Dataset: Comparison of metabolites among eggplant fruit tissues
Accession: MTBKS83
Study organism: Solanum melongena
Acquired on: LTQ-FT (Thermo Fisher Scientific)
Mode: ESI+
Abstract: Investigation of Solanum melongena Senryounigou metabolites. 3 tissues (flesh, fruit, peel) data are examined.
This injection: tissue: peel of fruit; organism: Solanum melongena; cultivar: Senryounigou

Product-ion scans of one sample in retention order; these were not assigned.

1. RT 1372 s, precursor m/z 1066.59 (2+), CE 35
MZ=368.27; y=30
MZ=397.18; y=25
MZ=501.57; y=31
MZ=577.43; y=25
MZ=609.29; y=100
MZ=653.11; y=24
MZ=757.30; y=37
MZ=759.05; y=34
MZ=828.52; y=39
MZ=863.72; y=92
MZ=869.38; y=35
MZ=948.75; y=41
MZ=960.84; y=52
MZ=969.60; y=77
MZ=994.66; y=60
MZ=998.25; y=49
MZ=1030.07; y=42
MZ=1031.37; y=999
MZ=1037.83; y=123
MZ=1040.44; y=33
MZ=1044.59; y=36
MZ=1412.05; y=39

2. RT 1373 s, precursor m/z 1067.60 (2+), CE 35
MZ=415.29; y=13
MZ=610.40; y=14
MZ=615.41; y=13
MZ=638.22; y=12
MZ=770.83; y=17
MZ=836.00; y=13
MZ=864.97; y=13
MZ=868.30; y=22
MZ=869.55; y=23
MZ=873.39; y=30
MZ=875.39; y=15
MZ=949.74; y=26
MZ=981.22; y=36
MZ=995.54; y=20
MZ=1029.26; y=15
MZ=1031.25; y=999
MZ=1032.28; y=108
MZ=1037.56; y=20
MZ=1038.65; y=24
MZ=1050.15; y=12
MZ=1372.46; y=20
MZ=1442.89; y=39

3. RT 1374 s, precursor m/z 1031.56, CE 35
MZ=293.35; y=14
MZ=379.44; y=31
MZ=397.27; y=88
MZ=398.74; y=16
MZ=415.39; y=494
MZ=416.55; y=19
MZ=525.18; y=22
MZ=543.23; y=16
MZ=559.28; y=13
MZ=577.27; y=200
MZ=579.33; y=19
MZ=705.42; y=13
MZ=721.25; y=14
MZ=723.33; y=119
MZ=724.48; y=18
MZ=725.43; y=56
MZ=739.18; y=21
MZ=849.44; y=17
MZ=867.50; y=16
MZ=869.30; y=999
MZ=870.55; y=66
MZ=995.28; y=36

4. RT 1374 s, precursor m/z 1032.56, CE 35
MZ=379.49; y=31
MZ=397.28; y=102
MZ=398.48; y=26
MZ=411.40; y=18
MZ=413.47; y=16
MZ=415.35; y=522
MZ=416.38; y=110
MZ=417.43; y=18
MZ=433.18; y=17
MZ=543.48; y=30
MZ=561.26; y=32
MZ=576.67; y=17
MZ=577.28; y=155
MZ=578.39; y=66
MZ=579.42; y=18
MZ=723.27; y=119
MZ=724.35; y=66
MZ=725.30; y=82
MZ=869.35; y=999
MZ=870.40; y=402
MZ=885.44; y=15
MZ=995.45; y=39

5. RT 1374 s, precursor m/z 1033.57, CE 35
MZ=379.44; y=36
MZ=397.35; y=119
MZ=398.29; y=31
MZ=415.36; y=523
MZ=416.32; y=187
MZ=417.38; y=18
MZ=433.34; y=34
MZ=541.45; y=30
MZ=543.34; y=29
MZ=559.41; y=32
MZ=561.29; y=22
MZ=577.39; y=199
MZ=578.37; y=64
MZ=579.22; y=38
MZ=723.23; y=137
MZ=724.50; y=61
MZ=725.29; y=70
MZ=869.36; y=999
MZ=870.37; y=457
MZ=871.41; y=133
MZ=885.43; y=23
MZ=995.36; y=20

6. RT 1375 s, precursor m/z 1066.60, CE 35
MZ=404.17; y=59
MZ=491.89; y=104
MZ=520.71; y=41
MZ=579.08; y=31
MZ=609.14; y=128
MZ=619.46; y=51
MZ=638.99; y=66
MZ=657.59; y=57
MZ=752.27; y=49
MZ=770.01; y=38
MZ=773.23; y=36
MZ=873.12; y=135
MZ=947.29; y=29
MZ=950.81; y=155
MZ=974.97; y=71
MZ=996.08; y=66
MZ=998.17; y=44
MZ=1030.81; y=98
MZ=1031.47; y=999
MZ=1034.05; y=50
MZ=1046.77; y=113
MZ=1048.53; y=90

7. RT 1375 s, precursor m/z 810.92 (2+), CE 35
MZ=308.35; y=32
MZ=666.14; y=220
MZ=667.13; y=51
MZ=679.93; y=424
MZ=680.62; y=316
MZ=681.59; y=36
MZ=722.42; y=120
MZ=723.12; y=115
MZ=727.77; y=41
MZ=736.64; y=999
MZ=737.56; y=232
MZ=788.22; y=196
MZ=789.22; y=38
MZ=793.69; y=87
MZ=994.54; y=38
MZ=1065.55; y=100
MZ=1066.54; y=51
MZ=1164.64; y=196
MZ=1165.57; y=126
MZ=1166.61; y=41
MZ=1221.61; y=99
MZ=1222.72; y=65

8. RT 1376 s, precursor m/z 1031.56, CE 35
MZ=379.34; y=31
MZ=397.35; y=73
MZ=399.46; y=13
MZ=415.34; y=478
MZ=416.47; y=23
MZ=432.95; y=21
MZ=523.44; y=13
MZ=543.38; y=15
MZ=559.50; y=29
MZ=561.19; y=14
MZ=577.27; y=152
MZ=579.54; y=15
MZ=687.13; y=32
MZ=723.27; y=130
MZ=724.13; y=21
MZ=725.24; y=80
MZ=833.46; y=13
MZ=868.17; y=18
MZ=869.33; y=999
MZ=870.50; y=40
MZ=977.62; y=13
MZ=995.19; y=30

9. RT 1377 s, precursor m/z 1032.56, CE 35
MZ=293.34; y=18
MZ=379.53; y=25
MZ=380.45; y=14
MZ=397.35; y=108
MZ=398.23; y=25
MZ=415.32; y=453
MZ=416.34; y=140
MZ=433.14; y=22
MZ=439.43; y=15
MZ=543.31; y=22
MZ=559.27; y=26
MZ=577.42; y=199
MZ=578.26; y=69
MZ=579.29; y=28
MZ=669.48; y=19
MZ=723.34; y=127
MZ=724.33; y=25
MZ=725.40; y=36
MZ=869.33; y=999
MZ=870.35; y=274
MZ=995.47; y=22
MZ=996.37; y=21

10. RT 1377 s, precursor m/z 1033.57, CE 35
MZ=293.00; y=19
MZ=309.15; y=18
MZ=380.53; y=20
MZ=397.30; y=109
MZ=398.45; y=30
MZ=415.32; y=571
MZ=416.35; y=179
MZ=417.62; y=30
MZ=543.31; y=33
MZ=559.54; y=24
MZ=577.28; y=229
MZ=578.42; y=86
MZ=580.37; y=19
MZ=723.31; y=153
MZ=724.44; y=69
MZ=725.18; y=36
MZ=726.32; y=35
MZ=867.58; y=20
MZ=869.36; y=999
MZ=870.38; y=460
MZ=871.38; y=124
MZ=885.76; y=27

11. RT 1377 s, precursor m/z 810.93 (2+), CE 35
MZ=666.13; y=187
MZ=666.99; y=38
MZ=679.87; y=373
MZ=680.57; y=327
MZ=681.46; y=51
MZ=722.58; y=132
MZ=723.48; y=36
MZ=728.04; y=63
MZ=736.66; y=999
MZ=737.63; y=194
MZ=788.13; y=150
MZ=789.09; y=50
MZ=792.82; y=55
MZ=793.65; y=73
MZ=994.51; y=48
MZ=1065.58; y=75
MZ=1066.60; y=39
MZ=1164.58; y=183
MZ=1165.65; y=90
MZ=1166.62; y=42
MZ=1221.62; y=88
MZ=1222.60; y=74

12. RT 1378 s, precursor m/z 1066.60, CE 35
MZ=395.37; y=267
MZ=580.27; y=63
MZ=627.13; y=59
MZ=639.62; y=49
MZ=679.79; y=63
MZ=738.92; y=39
MZ=756.58; y=72
MZ=781.85; y=49
MZ=868.66; y=91
MZ=870.81; y=62
MZ=876.99; y=168
MZ=882.36; y=142
MZ=904.60; y=209
MZ=919.53; y=47
MZ=981.55; y=46
MZ=994.79; y=243
MZ=1006.74; y=259
MZ=1031.45; y=999
MZ=1032.43; y=65
MZ=1035.47; y=34
MZ=1044.17; y=34
MZ=1046.44; y=58
